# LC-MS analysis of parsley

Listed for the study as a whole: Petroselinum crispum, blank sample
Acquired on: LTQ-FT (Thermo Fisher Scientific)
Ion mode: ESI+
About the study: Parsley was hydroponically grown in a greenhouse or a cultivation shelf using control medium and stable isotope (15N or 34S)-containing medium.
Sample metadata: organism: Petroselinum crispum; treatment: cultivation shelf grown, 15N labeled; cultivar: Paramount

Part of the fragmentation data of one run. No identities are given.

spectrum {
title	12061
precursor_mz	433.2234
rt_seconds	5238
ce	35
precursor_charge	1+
m/z (Th) & INTENSITY \\
355.2018 & 100 \\
433.2206 & 47 \\
415.3838 & 32 \\
383.2378 & 27 \\
397.2395 & 23 \\
401.2992 & 15 \\
334.3091 & 15 \\
405.2867 & 14 \\
410.2142 & 13 \\
408.1111 & 12 \\
373.3737 & 12 \\
414.3383 & 10 \\
323.2531 & 10 \\
188.9416 & 9 \\
333.2139 & 8 \\
329.3359 & 8 \\
375.2351 & 7 \\
327.2310 & 7 \\
}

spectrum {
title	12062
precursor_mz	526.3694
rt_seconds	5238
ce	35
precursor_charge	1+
m/z (Th) & INTENSITY \\
508.4411 & 100 \\
498.4171 & 54 \\
398.2412 & 52 \\
470.4047 & 45 \\
412.4519 & 34 \\
400.3218 & 30 \\
384.3328 & 22 \\
372.3201 & 20 \\
427.4047 & 18 \\
484.4831 & 18 \\
480.4473 & 17 \\
428.3850 & 15 \\
296.1877 & 15 \\
467.5195 & 13 \\
410.4666 & 13 \\
509.4558 & 12 \\
485.5416 & 12 \\
426.3774 & 12 \\
}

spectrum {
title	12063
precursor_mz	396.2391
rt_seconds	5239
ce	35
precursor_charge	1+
m/z (Th) & INTENSITY \\
378.9791 & 100 \\
289.2163 & 7 \\
259.1331 & 6 \\
187.0285 & 5 \\
241.1023 & 5 \\
284.2842 & 5 \\
243.1428 & 5 \\
242.1176 & 4 \\
319.2501 & 4 \\
377.3849 & 2 \\
}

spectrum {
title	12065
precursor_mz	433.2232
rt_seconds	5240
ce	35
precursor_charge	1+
m/z (Th) & INTENSITY \\
355.1854 & 100 \\
415.3711 & 43 \\
383.3460 & 33 \\
433.2204 & 21 \\
373.3253 & 18 \\
397.2705 & 18 \\
337.3110 & 16 \\
414.7266 & 16 \\
315.1974 & 11 \\
410.0090 & 10 \\
371.2581 & 10 \\
271.1548 & 9 \\
404.4302 & 9 \\
323.2389 & 9 \\
401.1692 & 9 \\
375.3178 & 8 \\
365.2229 & 8 \\
408.1650 & 7 \\
}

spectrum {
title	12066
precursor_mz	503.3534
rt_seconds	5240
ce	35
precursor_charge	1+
m/z (Th) & INTENSITY \\
485.4096 & 100 \\
361.3664 & 18 \\
475.4768 & 15 \\
343.3549 & 10 \\
357.2889 & 10 \\
358.3250 & 9 \\
299.2810 & 9 \\
375.4005 & 8 \\
486.5296 & 8 \\
397.4806 & 7 \\
259.2709 & 7 \\
359.3541 & 6 \\
377.4250 & 6 \\
221.1665 & 6 \\
467.5242 & 5 \\
401.3403 & 5 \\
457.4539 & 5 \\
271.1950 & 5 \\
}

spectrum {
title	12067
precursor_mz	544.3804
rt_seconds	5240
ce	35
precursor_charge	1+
m/z (Th) & INTENSITY \\
526.4576 & 100 \\
416.3959 & 32 \\
498.4514 & 29 \\
525.8291 & 18 \\
516.5959 & 15 \\
398.2573 & 13 \\
430.3895 & 10 \\
508.5073 & 9 \\
400.3978 & 9 \\
515.4457 & 9 \\
445.3778 & 8 \\
357.4276 & 7 \\
402.3667 & 7 \\
417.4301 & 7 \\
434.3763 & 7 \\
470.5186 & 6 \\
485.2686 & 6 \\
418.4176 & 6 \\
}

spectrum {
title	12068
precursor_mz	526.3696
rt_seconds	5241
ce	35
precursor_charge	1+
m/z (Th) & INTENSITY \\
508.4578 & 100 \\
498.4963 & 46 \\
398.3533 & 43 \\
412.3124 & 38 \\
470.5177 & 28 \\
400.3824 & 23 \\
384.3841 & 20 \\
480.4919 & 19 \\
427.3812 & 18 \\
484.5494 & 17 \\
372.3642 & 15 \\
428.4460 & 15 \\
296.3011 & 12 \\
426.4892 & 11 \\
467.4586 & 11 \\
342.3229 & 10 \\
410.3779 & 10 \\
356.4008 & 9 \\
}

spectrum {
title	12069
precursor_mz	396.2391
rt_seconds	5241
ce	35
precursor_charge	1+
m/z (Th) & INTENSITY \\
379.0483 & 100 \\
284.3221 & 15 \\
289.2632 & 13 \\
242.0889 & 10 \\
243.0711 & 9 \\
227.1510 & 8 \\
241.1714 & 8 \\
259.1118 & 8 \\
290.2675 & 6 \\
377.2890 & 5 \\
187.1066 & 5 \\
244.1760 & 3 \\
297.3137 & 3 \\
311.2731 & 3 \\
199.0925 & 3 \\
368.3642 & 2 \\
312.3076 & 2 \\
367.3271 & 2 \\
}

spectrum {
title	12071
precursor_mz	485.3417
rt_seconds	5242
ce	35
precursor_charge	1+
m/z (Th) & INTENSITY \\
467.4412 & 100 \\
457.4521 & 62 \\
343.3055 & 43 \\
387.3346 & 43 \\
359.3764 & 33 \\
357.3071 & 23 \\
401.3987 & 23 \\
386.2841 & 22 \\
373.3947 & 19 \\
429.4735 & 16 \\
259.2286 & 16 \\
369.3728 & 16 \\
341.3636 & 14 \\
331.3219 & 13 \\
243.1378 & 12 \\
233.1062 & 12 \\
439.4422 & 11 \\
257.1833 & 11 \\
}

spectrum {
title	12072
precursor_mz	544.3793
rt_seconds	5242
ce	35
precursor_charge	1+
m/z (Th) & INTENSITY \\
526.3634 & 100 \\
416.4632 & 24 \\
498.5141 & 18 \\
516.4011 & 11 \\
415.8408 & 10 \\
434.4719 & 8 \\
445.3188 & 8 \\
430.4295 & 8 \\
444.3693 & 7 \\
398.3351 & 7 \\
488.5851 & 7 \\
515.5200 & 6 \\
485.5084 & 6 \\
508.4800 & 6 \\
417.4311 & 6 \\
418.4146 & 6 \\
400.4704 & 5 \\
490.4752 & 5 \\
}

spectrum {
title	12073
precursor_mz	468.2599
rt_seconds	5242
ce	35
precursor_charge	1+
m/z (Th) & INTENSITY \\
369.2862 & 100 \\
383.3535 & 50 \\
449.3899 & 49 \\
439.4570 & 46 \\
341.3472 & 42 \\
368.2751 & 41 \\
355.3065 & 33 \\
450.4843 & 31 \\
370.2626 & 31 \\
440.5023 & 28 \\
382.2393 & 21 \\
397.3889 & 20 \\
384.4179 & 20 \\
325.3350 & 19 \\
339.2793 & 17 \\
285.2142 & 16 \\
340.3494 & 16 \\
313.3591 & 16 \\
}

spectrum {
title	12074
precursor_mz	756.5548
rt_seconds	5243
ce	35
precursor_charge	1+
m/z (Th) & INTENSITY \\
500.4621 & 100 \\
737.4437 & 74 \\
713.9233 & 66 \\
478.5701 & 60 \\
696.8802 & 58 \\
738.5541 & 48 \\
614.5657 & 45 \\
496.6569 & 31 \\
625.4205 & 28 \\
471.5583 & 28 \\
729.0034 & 28 \\
626.3345 & 26 \\
665.1181 & 26 \\
684.7641 & 25 \\
326.2711 & 24 \\
726.1728 & 24 \\
235.1878 & 23 \\
315.2708 & 22 \\
}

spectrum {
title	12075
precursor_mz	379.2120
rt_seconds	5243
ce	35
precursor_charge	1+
m/z (Th) & INTENSITY \\
259.2569 & 100 \\
241.1987 & 49 \\
277.2208 & 40 \\
199.1001 & 22 \\
319.2789 & 21 \\
187.0504 & 20 \\
157.0105 & 20 \\
231.1446 & 18 \\
301.2303 & 16 \\
185.0315 & 16 \\
171.0372 & 15 \\
361.2648 & 15 \\
147.0381 & 13 \\
203.0309 & 13 \\
174.9910 & 12 \\
160.9644 & 12 \\
189.0868 & 11 \\
145.0574 & 11 \\
}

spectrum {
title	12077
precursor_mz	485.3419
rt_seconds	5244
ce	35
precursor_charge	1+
m/z (Th) & INTENSITY \\
467.4048 & 100 \\
457.4615 & 58 \\
387.3197 & 45 \\
359.4214 & 44 \\
343.2727 & 32 \\
357.3787 & 28 \\
401.4040 & 24 \\
386.2770 & 21 \\
373.3764 & 20 \\
345.2008 & 19 \\
331.2502 & 18 \\
429.3999 & 17 \\
369.3513 & 16 \\
439.4572 & 16 \\
259.2689 & 15 \\
371.3388 & 14 \\
341.3942 & 14 \\
271.2452 & 13 \\
}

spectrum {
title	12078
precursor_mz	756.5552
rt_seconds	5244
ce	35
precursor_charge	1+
m/z (Th) & INTENSITY \\
737.3987 & 100 \\
496.3358 & 62 \\
738.1847 & 49 \\
695.8121 & 34 \\
644.9777 & 30 \\
698.3393 & 27 \\
720.4771 & 24 \\
673.6592 & 24 \\
701.4127 & 24 \\
696.6426 & 24 \\
500.5001 & 24 \\
362.8450 & 22 \\
499.2355 & 21 \\
714.9951 & 20 \\
518.3594 & 19 \\
739.4543 & 19 \\
478.7446 & 19 \\
712.3277 & 18 \\
}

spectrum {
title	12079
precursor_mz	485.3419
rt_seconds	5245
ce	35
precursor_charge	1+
m/z (Th) & INTENSITY \\
467.4804 & 100 \\
468.4994 & 67 \\
457.4644 & 64 \\
359.3400 & 53 \\
343.2981 & 45 \\
387.2872 & 44 \\
458.5162 & 32 \\
357.3223 & 31 \\
373.2637 & 25 \\
331.3254 & 24 \\
401.4339 & 23 \\
358.3356 & 22 \\
388.3675 & 20 \\
429.4732 & 19 \\
369.4236 & 19 \\
360.3969 & 18 \\
271.2028 & 18 \\
259.2034 & 18 \\
}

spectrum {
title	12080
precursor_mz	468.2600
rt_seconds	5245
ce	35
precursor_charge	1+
m/z (Th) & INTENSITY \\
369.3942 & 100 \\
383.3078 & 67 \\
439.4226 & 58 \\
341.3041 & 47 \\
449.3667 & 43 \\
450.4215 & 40 \\
355.4210 & 34 \\
370.3301 & 30 \\
382.2451 & 30 \\
384.3708 & 26 \\
367.3986 & 24 \\
440.4207 & 22 \\
340.2541 & 22 \\
325.3160 & 21 \\
271.2928 & 20 \\
353.3414 & 20 \\
269.1679 & 19 \\
397.3182 & 19 \\
}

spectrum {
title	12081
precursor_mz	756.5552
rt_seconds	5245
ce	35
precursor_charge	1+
m/z (Th) & INTENSITY \\
739.6317 & 100 \\
496.6039 & 84 \\
500.5309 & 68 \\
478.3818 & 56 \\
734.3256 & 45 \\
738.3983 & 41 \\
501.4110 & 40 \\
503.4882 & 37 \\
312.2084 & 37 \\
712.0261 & 34 \\
720.9155 & 34 \\
264.2348 & 33 \\
560.4215 & 33 \\
695.7356 & 30 \\
465.6791 & 27 \\
608.2747 & 27 \\
295.0039 & 26 \\
429.5009 & 26 \\
}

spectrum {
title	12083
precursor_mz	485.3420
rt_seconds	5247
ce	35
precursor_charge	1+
m/z (Th) & INTENSITY \\
467.4635 & 100 \\
457.4310 & 58 \\
343.2297 & 45 \\
359.3981 & 39 \\
387.3565 & 36 \\
401.4149 & 23 \\
429.4803 & 23 \\
357.3740 & 23 \\
373.3438 & 22 \\
341.3839 & 20 \\
386.3715 & 17 \\
331.3432 & 17 \\
383.4092 & 16 \\
369.3660 & 16 \\
329.1484 & 13 \\
443.3709 & 12 \\
345.2985 & 12 \\
245.0844 & 12 \\
}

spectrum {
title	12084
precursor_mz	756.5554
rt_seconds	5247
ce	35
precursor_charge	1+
m/z (Th) & INTENSITY \\
614.4443 & 100 \\
573.4892 & 93 \\
478.3863 & 84 \\
714.2794 & 82 \\
500.5858 & 81 \\
496.4614 & 73 \\
657.4676 & 71 \\
737.7211 & 57 \\
720.6933 & 50 \\
671.8349 & 43 \\
638.7552 & 43 \\
608.9806 & 42 \\
727.9747 & 39 \\
567.4973 & 39 \\
697.3965 & 37 \\
738.7300 & 37 \\
505.9491 & 34 \\
575.4284 & 32 \\
}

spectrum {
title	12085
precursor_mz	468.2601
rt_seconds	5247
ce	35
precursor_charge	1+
m/z (Th) & INTENSITY \\
369.3030 & 100 \\
439.2908 & 66 \\
383.2988 & 55 \\
341.3116 & 50 \\
449.4449 & 47 \\
370.4001 & 40 \\
355.2692 & 33 \\
368.1821 & 31 \\
450.4951 & 31 \\
384.4613 & 29 \\
382.3974 & 27 \\
257.1321 & 25 \\
327.3647 & 23 \\
243.1876 & 20 \\
340.2437 & 18 \\
411.3437 & 17 \\
397.3796 & 17 \\
215.0817 & 16 \\
}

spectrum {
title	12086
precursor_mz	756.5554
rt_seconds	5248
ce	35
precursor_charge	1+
m/z (Th) & INTENSITY \\
739.3881 & 100 \\
500.5366 & 98 \\
581.2033 & 24 \\
738.2966 & 23 \\
496.7536 & 18 \\
478.4644 & 18 \\
526.2248 & 15 \\
675.7025 & 15 \\
668.4410 & 14 \\
415.1556 & 13 \\
541.6102 & 13 \\
584.4476 & 13 \\
543.3354 & 12 \\
615.3318 & 11 \\
714.1968 & 11 \\
724.5305 & 11 \\
258.9667 & 11 \\
709.8419 & 10 \\
}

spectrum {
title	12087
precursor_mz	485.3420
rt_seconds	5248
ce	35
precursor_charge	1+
m/z (Th) & INTENSITY \\
467.4006 & 100 \\
468.3592 & 69 \\
387.3777 & 47 \\
457.3875 & 44 \\
359.3098 & 41 \\
458.4617 & 34 \\
401.3861 & 32 \\
343.3542 & 30 \\
386.3777 & 24 \\
331.3409 & 24 \\
357.3406 & 23 \\
358.2559 & 23 \\
360.2345 & 20 \\
429.3956 & 20 \\
369.2667 & 20 \\
388.3405 & 18 \\
373.3665 & 18 \\
341.3158 & 18 \\
}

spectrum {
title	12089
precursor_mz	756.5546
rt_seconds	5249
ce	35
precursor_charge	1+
m/z (Th) & INTENSITY \\
496.5137 & 100 \\
667.4167 & 100 \\
521.5029 & 93 \\
739.4459 & 93 \\
500.3985 & 87 \\
727.4658 & 77 \\
674.7602 & 74 \\
693.1730 & 66 \\
386.1561 & 64 \\
747.7733 & 63 \\
473.1945 & 56 \\
730.4968 & 56 \\
543.7266 & 56 \\
666.5522 & 55 \\
461.5113 & 48 \\
224.0889 & 45 \\
646.1243 & 45 \\
598.1089 & 40 \\
}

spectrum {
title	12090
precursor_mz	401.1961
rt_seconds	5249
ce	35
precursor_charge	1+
m/z (Th) & INTENSITY \\
383.1765 & 100 \\
313.2324 & 74 \\
155.0058 & 58 \\
317.2743 & 53 \\
169.0170 & 43 \\
339.2909 & 41 \\
303.1293 & 40 \\
243.2200 & 39 \\
355.2458 & 38 \\
283.2159 & 38 \\
141.0068 & 35 \\
211.1620 & 34 \\
341.2772 & 33 \\
331.2562 & 32 \\
229.2135 & 32 \\
215.0923 & 28 \\
153.0563 & 27 \\
225.1237 & 27 \\
}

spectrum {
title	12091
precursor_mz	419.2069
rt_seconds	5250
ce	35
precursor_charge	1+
m/z (Th) & INTENSITY \\
401.3075 & 100 \\
359.1842 & 71 \\
230.9739 & 43 \\
151.0559 & 26 \\
400.4063 & 23 \\
387.4774 & 15 \\
255.1593 & 15 \\
298.1955 & 14 \\
247.1265 & 13 \\
409.2460 & 13 \\
169.0518 & 12 \\
189.0607 & 11 \\
409.8551 & 11 \\
388.3638 & 11 \\
383.2956 & 9 \\
369.4269 & 8 \\
391.3704 & 7 \\
361.2931 & 7 \\
}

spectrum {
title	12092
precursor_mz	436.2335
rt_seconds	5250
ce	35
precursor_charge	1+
m/z (Th) & INTENSITY \\
419.1943 & 100 \\
418.4876 & 92 \\
417.4710 & 66 \\
401.0559 & 57 \\
337.3079 & 22 \\
357.2890 & 14 \\
403.2320 & 13 \\
376.3019 & 12 \\
399.3650 & 10 \\
394.2512 & 9 \\
346.3994 & 9 \\
306.2193 & 8 \\
233.0337 & 8 \\
265.3084 & 8 \\
137.0092 & 8 \\
297.1067 & 7 \\
347.3696 & 7 \\
283.0292 & 7 \\
}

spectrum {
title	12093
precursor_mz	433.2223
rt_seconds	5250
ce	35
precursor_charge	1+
m/z (Th) & INTENSITY \\
355.1638 & 100 \\
356.1472 & 83 \\
415.2854 & 80 \\
416.2827 & 69 \\
373.1581 & 54 \\
397.1881 & 49 \\
402.4213 & 48 \\
403.4290 & 34 \\
383.3326 & 34 \\
323.2965 & 24 \\
387.4602 & 23 \\
374.2881 & 23 \\
327.2005 & 16 \\
404.3551 & 15 \\
324.2211 & 14 \\
398.3004 & 14 \\
285.2558 & 14 \\
384.3004 & 14 \\
}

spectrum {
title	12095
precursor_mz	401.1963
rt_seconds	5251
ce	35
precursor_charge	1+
m/z (Th) & INTENSITY \\
313.2450 & 100 \\
383.2890 & 96 \\
155.0047 & 81 \\
317.2433 & 74 \\
243.1193 & 65 \\
355.3018 & 61 \\
168.9590 & 56 \\
339.2831 & 49 \\
303.0636 & 49 \\
225.1404 & 43 \\
283.2542 & 43 \\
229.1985 & 43 \\
331.2650 & 42 \\
211.0263 & 42 \\
140.9544 & 41 \\
215.1689 & 38 \\
262.9952 & 34 \\
167.1145 & 32 \\
}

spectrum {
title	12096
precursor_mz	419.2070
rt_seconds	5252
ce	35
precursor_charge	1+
m/z (Th) & INTENSITY \\
401.3521 & 100 \\
230.9579 & 74 \\
359.3291 & 36 \\
151.0290 & 35 \\
400.4924 & 22 \\
168.9596 & 22 \\
255.0835 & 18 \\
298.2628 & 17 \\
387.3873 & 17 \\
391.3677 & 15 \\
307.1247 & 12 \\
321.1613 & 12 \\
257.2377 & 10 \\
369.2807 & 8 \\
239.2017 & 7 \\
249.1393 & 7 \\
189.1722 & 6 \\
341.0437 & 6 \\
}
